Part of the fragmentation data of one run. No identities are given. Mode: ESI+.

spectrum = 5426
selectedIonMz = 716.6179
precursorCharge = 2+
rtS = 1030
ProductMz  height
667.6141   74
403.3674   230
401.3518   293
386.3410   999
384.3253   575
355.2979   74
185.0766   70
184.0732   506
145.1011   41
131.0853   97
122.0963   67
117.0696   63
105.0697   397
86.0963    37
END

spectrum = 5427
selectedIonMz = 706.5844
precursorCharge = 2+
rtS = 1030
ProductMz  height
186.0775   88
185.0767   160
184.0732   999
124.9997   43
86.0963    78
END

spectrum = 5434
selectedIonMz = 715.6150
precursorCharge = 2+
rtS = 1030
ProductMz  height
185.0763   33
184.0732   999
124.9998   32
86.0963    71
END

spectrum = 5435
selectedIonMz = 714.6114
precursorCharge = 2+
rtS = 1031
ProductMz  height
185.0769   117
184.0733   999
86.0963    77
END

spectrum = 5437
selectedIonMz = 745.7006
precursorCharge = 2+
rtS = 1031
ProductMz  height
668.6169   159
404.3710   218
403.3668   197
402.3550   275
401.3518   259
387.3445   999
386.3412   816
385.3292   542
384.3258   499
356.3021   87
355.2981   81
184.0732   262
173.1322   35
145.1009   55
131.0853   144
122.0965   103
117.0699   66
106.0733   90
105.0698   568
60.0810    217
60.0557    35
END

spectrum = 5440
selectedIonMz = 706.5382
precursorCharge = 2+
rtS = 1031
ProductMz  height
186.0775   50
185.0769   85
184.0733   999
124.9997   36
86.0963    79
END

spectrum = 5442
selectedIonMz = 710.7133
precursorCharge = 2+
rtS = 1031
ProductMz  height
647.6443   212
383.3991   184
381.3833   226
366.3729   40
364.3571   48
185.0768   110
184.0732   999
124.9996   36
100.1120   154
86.0964    70
END

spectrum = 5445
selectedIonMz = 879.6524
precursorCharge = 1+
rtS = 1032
ProductMz  height
195.0359   999
116.9679   503
END

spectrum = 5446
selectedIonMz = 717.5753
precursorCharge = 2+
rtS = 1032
ProductMz  height
668.6154   36
404.3705   50
403.3681   48
402.3549   65
401.3527   50
387.3445   223
386.3414   194
385.3287   119
384.3257   132
185.0767   38
184.0733   999
131.0857   37
124.9999   34
106.0731   35
105.0698   173
86.0964    72
END

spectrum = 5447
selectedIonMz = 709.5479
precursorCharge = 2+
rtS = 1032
ProductMz  height
184.0732   999
124.9996   31
86.0963    69
END

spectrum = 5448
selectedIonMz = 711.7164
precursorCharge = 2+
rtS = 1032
ProductMz  height
648.6477   62
384.4029   32
382.3862   34
184.0733   999
124.9997   33
100.1120   50
86.0963    74
END

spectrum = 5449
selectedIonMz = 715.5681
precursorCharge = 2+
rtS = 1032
ProductMz  height
185.0767   39
184.0733   999
124.9996   33
86.0963    74
END

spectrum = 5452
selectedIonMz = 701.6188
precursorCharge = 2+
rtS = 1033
ProductMz  height
665.5966   93
401.3523   465
384.3256   999
367.2971   58
355.2995   171
187.1480   32
145.1012   75
131.0854   167
117.0698   137
105.0699   228
END

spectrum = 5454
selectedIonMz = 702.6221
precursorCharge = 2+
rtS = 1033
ProductMz  height
666.5989   164
402.3557   397
401.3515   498
386.3411   145
385.3287   979
384.3254   999
375.3359   88
368.3022   53
367.2975   51
358.3099   366
356.3045   153
355.2990   126
201.1633   44
187.1479   46
184.0735   59
159.1166   44
145.1012   106
132.0892   91
131.0854   220
122.0963   67
117.0697   224
105.0698   499
END

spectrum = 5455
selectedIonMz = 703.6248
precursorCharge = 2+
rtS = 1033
ProductMz  height
184.0732   999
86.0964    71
END

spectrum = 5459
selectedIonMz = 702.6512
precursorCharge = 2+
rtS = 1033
ProductMz  height
666.6022   123
402.3554   425
401.3524   401
386.3412   165
385.3289   999
384.3257   982
375.3369   68
368.3020   53
367.2982   52
358.3099   361
356.3022   112
355.2992   160
187.1483   50
184.0735   59
145.1010   115
132.0890   63
131.0855   269
122.0964   80
118.0730   56
117.0699   215
106.0732   59
105.0698   483
END

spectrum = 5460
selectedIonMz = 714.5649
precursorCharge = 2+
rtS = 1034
ProductMz  height
185.0768   80
184.0733   999
124.9997   34
86.0964    73
END

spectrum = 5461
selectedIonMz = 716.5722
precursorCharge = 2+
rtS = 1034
ProductMz  height
667.6129   59
403.3676   169
401.3519   169
386.3412   797
384.3258   435
355.2994   78
185.0771   92
184.0733   999
145.1011   36
131.0856   70
124.9995   33
122.0964   55
117.0697   53
105.0698   320
86.0964    76
END

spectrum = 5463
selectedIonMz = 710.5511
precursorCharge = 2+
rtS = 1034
ProductMz  height
647.6445   189
383.3991   185
381.3835   195
366.3722   46
364.3571   39
185.0767   108
184.0733   999
124.9997   36
117.1385   31
100.1120   160
86.0963    79
END

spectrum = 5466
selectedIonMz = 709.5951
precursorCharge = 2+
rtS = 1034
ProductMz  height
184.0733   999
124.9998   38
86.0964    77
END

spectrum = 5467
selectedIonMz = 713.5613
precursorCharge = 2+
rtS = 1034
ProductMz  height
185.0768   37
184.0734   999
124.9998   38
86.0964    80
END

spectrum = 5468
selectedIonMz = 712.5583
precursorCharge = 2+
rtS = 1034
ProductMz  height
185.0768   78
184.0733   999
124.9997   34
86.0963    76
END

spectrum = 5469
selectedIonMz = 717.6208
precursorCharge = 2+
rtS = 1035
ProductMz  height
404.3709   44
402.3562   48
401.3522   38
387.3447   174
386.3412   115
385.3286   96
384.3256   85
185.0766   47
184.0733   999
105.0698   111
86.0963    65
END

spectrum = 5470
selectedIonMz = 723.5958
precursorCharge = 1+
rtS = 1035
ProductMz  height
723.5928   136
185.0766   32
184.0733   999
86.0963    81
END

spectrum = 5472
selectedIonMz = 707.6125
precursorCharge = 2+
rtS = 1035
ProductMz  height
707.6050   223
185.0766   87
184.0732   999
86.0963    75
END

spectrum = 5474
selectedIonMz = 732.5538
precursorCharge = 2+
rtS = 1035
ProductMz  height
669.6183   125
405.3757   139
404.3708   262
403.3621   252
402.3553   275
401.3512   137
388.3477   589
387.3446   999
386.3380   731
385.3290   561
384.3260   328
356.3020   78
355.2983   57
184.0733   873
145.1012   46
132.0889   55
131.0851   129
122.0962   118
117.0697   102
106.0732   229
105.0698   651
86.0965    75
END

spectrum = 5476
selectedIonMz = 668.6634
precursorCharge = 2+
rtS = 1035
ProductMz  height
650.6532   446
387.3444   801
386.4012   121
386.3415   555
385.4041   230
385.3301   370
384.3997   247
384.3260   248
383.3915   254
382.3873   202
368.3791   63
355.2978   64
145.1008   75
132.0887   70
131.0853   190
122.0964   108
117.1386   107
117.0697   152
106.0731   215
105.0698   999
101.1153   158
100.1120   376
END

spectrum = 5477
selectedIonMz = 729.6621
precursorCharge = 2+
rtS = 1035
ProductMz  height
412.3578   49
401.3528   68
386.3410   115
385.3285   63
384.3257   151
184.0733   999
131.0857   40
117.0698   34
105.0697   110
86.0964    72
END

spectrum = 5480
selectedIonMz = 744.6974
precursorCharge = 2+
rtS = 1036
ProductMz  height
667.6148   92
403.3676   250
401.3523   301
386.3413   999
384.3259   561
355.2982   97
185.0767   35
184.0733   531
145.1012   32
131.0855   104
122.0963   64
117.0699   65
105.0699   367
86.0964    56
60.0810    162
END

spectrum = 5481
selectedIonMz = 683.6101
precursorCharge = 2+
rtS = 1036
ProductMz  height
647.6346   841
645.6245   51
401.3521   310
386.3418   146
384.3255   999
383.3898   588
382.3867   916
381.3836   395
366.3654   107
365.3607   180
364.3568   90
355.2994   138
145.1010   77
131.0857   231
122.0963   84
117.1384   122
117.0696   139
105.0698   505
101.1151   158
100.1119   579
95.0855    60
83.0855    56
END

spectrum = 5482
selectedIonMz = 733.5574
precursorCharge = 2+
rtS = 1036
ProductMz  height
670.6228   31
405.3749   50
404.3687   58
403.3608   67
402.3561   63
389.3511   65
388.3471   206
387.3438   237
386.3346   162
385.3289   127
384.3259   67
185.0768   114
184.0733   999
131.0855   35
124.9998   34
117.0696   36
106.0732   85
105.0698   146
86.0964    76
END

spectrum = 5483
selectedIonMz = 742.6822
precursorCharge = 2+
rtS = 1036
ProductMz  height
403.3676   55
401.3523   82
386.3415   280
384.3257   132
185.0768   75
184.0733   999
131.0856   31
124.9998   39
105.0697   102
86.0963    74
58.0653    301
END

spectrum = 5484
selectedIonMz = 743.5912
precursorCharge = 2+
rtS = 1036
ProductMz  height
387.3435   33
386.3410   39
385.3285   31
384.3270   31
185.0766   35
184.0732   999
124.9996   35
86.0964    86
59.0605    67
58.0653    88
END

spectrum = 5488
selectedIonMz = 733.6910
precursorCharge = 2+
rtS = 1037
ProductMz  height
405.3744   39
404.3676   45
403.3603   43
402.3553   52
389.3510   57
388.3471   142
387.3436   158
386.3344   111
385.3287   84
384.3258   38
185.0768   127
184.0732   999
125.0000   31
106.0731   51
105.0697   84
86.0963    79
END

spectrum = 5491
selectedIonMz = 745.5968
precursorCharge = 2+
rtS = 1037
ProductMz  height
404.3711   62
403.3671   42
402.3552   64
401.3520   59
387.3445   230
386.3412   195
385.3290   123
384.3256   122
185.0765   38
184.0732   999
131.0854   33
105.0698   137
86.0963    84
60.0809    72
END

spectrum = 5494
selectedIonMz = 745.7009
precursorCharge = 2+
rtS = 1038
ProductMz  height
404.3707   52
403.3665   36
402.3557   54
401.3523   70
387.3446   188
386.3409   155
385.3287   108
384.3261   108
185.0768   39
184.0733   999
131.0854   32
124.9996   33
105.0699   114
86.0964    93
60.0809    71
END

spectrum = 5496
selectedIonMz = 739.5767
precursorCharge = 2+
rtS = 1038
ProductMz  height
185.0769   47
184.0732   999
124.9995   43
86.0963    84
74.0963    33
END

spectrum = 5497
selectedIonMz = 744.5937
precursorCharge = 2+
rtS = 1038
ProductMz  height
667.6130   86
403.3674   237
401.3522   248
386.3413   877
384.3257   534
355.2991   68
185.0770   106
184.0733   999
131.0855   83
122.0960   50
117.0699   64
105.0699   335
86.0964    86
60.0810    157
END

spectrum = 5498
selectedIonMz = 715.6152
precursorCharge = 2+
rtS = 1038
ProductMz  height
185.0768   47
184.0732   999
86.0963    72
END

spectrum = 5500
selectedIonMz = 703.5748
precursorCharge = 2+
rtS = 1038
ProductMz  height
385.3281   38
184.0733   999
86.0963    72
END

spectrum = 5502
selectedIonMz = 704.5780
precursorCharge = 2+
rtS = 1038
ProductMz  height
185.0769   130
184.0732   999
124.9998   34
86.0963    69
END

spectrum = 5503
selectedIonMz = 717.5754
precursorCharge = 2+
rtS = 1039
ProductMz  height
404.3696   31
402.3557   43
401.3542   33
387.3447   161
386.3414   116
385.3291   103
384.3251   78
185.0768   39
184.0733   999
124.9999   33
105.0698   114
86.0963    64
END

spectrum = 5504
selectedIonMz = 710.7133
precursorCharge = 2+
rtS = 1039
ProductMz  height
647.6443   294
383.3991   301
381.3834   302
366.3734   71
364.3569   70
185.0767   109
184.0732   999
124.9997   36
117.1386   45
100.1120   230
86.0963    78
END

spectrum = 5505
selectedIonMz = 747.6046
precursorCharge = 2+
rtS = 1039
ProductMz  height
666.5996   128
402.3555   280
401.3519   202
385.3288   491
384.3256   397
356.3018   64
355.2985   53
185.0763   41
184.0733   999
145.1008   38
131.0853   97
117.0697   68
105.0697   125
86.0963    75
END

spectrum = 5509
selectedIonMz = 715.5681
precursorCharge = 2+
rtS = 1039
ProductMz  height
185.0765   51
184.0732   999
124.9996   34
86.0963    69
END

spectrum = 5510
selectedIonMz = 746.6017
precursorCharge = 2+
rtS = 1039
ProductMz  height
665.5964   171
401.3519   570
384.3254   999
367.2991   44
355.2989   124
185.0770   49
184.0732   446
145.1010   60
131.0855   133
122.0961   39
117.0696   108
105.0698   167
86.0964    33
END

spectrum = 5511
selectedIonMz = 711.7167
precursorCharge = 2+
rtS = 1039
ProductMz  height
648.6466   144
384.4026   92
383.3983   66
382.3863   86
381.3833   68
185.0769   44
184.0732   999
124.9996   32
100.1119   106
86.0963    70
END

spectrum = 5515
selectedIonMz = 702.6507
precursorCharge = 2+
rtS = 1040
ProductMz  height
666.6004   127
402.3555   478
401.3521   426
386.3416   96
385.3288   891
384.3257   999
375.3370   92
368.3022   54
367.2980   50
358.3099   367
356.3029   117
355.2988   142
201.1638   47
187.1481   43
145.1010   89
143.0854   43
132.0890   61
131.0854   251
122.0964   86
117.0697   194
106.0731   69
105.0698   483
END

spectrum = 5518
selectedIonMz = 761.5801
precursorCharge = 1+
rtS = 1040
ProductMz  height
184.0732   999
124.9996   33
86.0962    73
END

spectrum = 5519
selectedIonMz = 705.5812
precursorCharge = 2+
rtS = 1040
ProductMz  height
186.0775   81
185.0766   220
184.0733   999
124.9998   43
86.0962    65
END

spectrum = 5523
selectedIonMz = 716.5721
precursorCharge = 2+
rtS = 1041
ProductMz  height
667.6117   83
403.3673   195
401.3517   225
386.3414   906
384.3256   532
355.2987   72
185.0769   58
184.0733   999
145.1010   38
131.0855   84
122.0965   59
117.0695   58
105.0698   349
86.0963    81
END

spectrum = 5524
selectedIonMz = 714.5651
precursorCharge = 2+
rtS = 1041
ProductMz  height
185.0769   45
184.0733   999
124.9999   31
86.0963    83
END

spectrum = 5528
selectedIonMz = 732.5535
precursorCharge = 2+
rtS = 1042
ProductMz  height
388.3478   40
387.3447   66
386.3383   47
385.3293   31
184.0732   999
124.9996   30
105.0699   45
86.0963    72
END

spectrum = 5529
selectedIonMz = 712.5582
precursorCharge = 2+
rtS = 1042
ProductMz  height
649.6533   41
382.3864   31
185.0768   54
184.0733   999
100.1120   39
86.0964    70
END

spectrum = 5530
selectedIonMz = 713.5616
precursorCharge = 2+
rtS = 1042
ProductMz  height
414.3735   50
384.3260   35
185.0766   37
184.0733   999
124.9998   37
105.0699   38
86.0963    69
END

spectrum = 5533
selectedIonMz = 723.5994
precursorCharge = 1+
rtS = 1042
ProductMz  height
723.5961   139
185.0765   32
184.0732   999
86.0962    81
END

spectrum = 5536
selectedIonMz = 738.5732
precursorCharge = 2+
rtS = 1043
ProductMz  height
185.0768   46
184.0732   999
124.9997   33
86.0963    78
END

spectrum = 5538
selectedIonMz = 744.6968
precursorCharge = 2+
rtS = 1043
ProductMz  height
403.3676   53
401.3519   71
386.3410   191
384.3254   125
185.0769   88
184.0732   999
105.0697   81
86.0963    84
60.0809    57
END

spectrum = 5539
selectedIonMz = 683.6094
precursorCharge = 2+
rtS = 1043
ProductMz  height
647.6349   878
645.6267   40
401.3514   275
386.3394   117
384.3255   999
383.3897   524
382.3865   854
381.3837   401
366.3637   129
365.3601   209
364.3570   107
355.3000   161
145.1014   68
143.0853   42
131.0854   183
122.0960   61
118.1421   46
117.1386   105
117.0696   164
105.0697   342
101.1153   174
100.1120   619
END

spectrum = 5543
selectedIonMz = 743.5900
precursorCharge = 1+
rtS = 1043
ProductMz  height
185.0770   39
184.0732   999
124.9996   31
86.0963    75
END

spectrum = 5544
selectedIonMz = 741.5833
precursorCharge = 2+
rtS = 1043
ProductMz  height
185.0766   39
184.0733   999
86.0963    75
END

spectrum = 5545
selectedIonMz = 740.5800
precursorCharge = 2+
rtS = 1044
ProductMz  height
185.0767   45
184.0733   999
86.0964    75
END

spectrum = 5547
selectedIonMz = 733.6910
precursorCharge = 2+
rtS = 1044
ProductMz  height
185.0768   136
184.0732   999
86.0963    73
END

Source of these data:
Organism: Homo sapiens
Acquired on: Thermo Q Exactive Orbitrap
Strain: A549
Method: reversed phase C30, positive mode
Material: lung cancer cells
Genotype: wild type
Time: 24 hours
Sample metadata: sample source: A549 cell line
Title: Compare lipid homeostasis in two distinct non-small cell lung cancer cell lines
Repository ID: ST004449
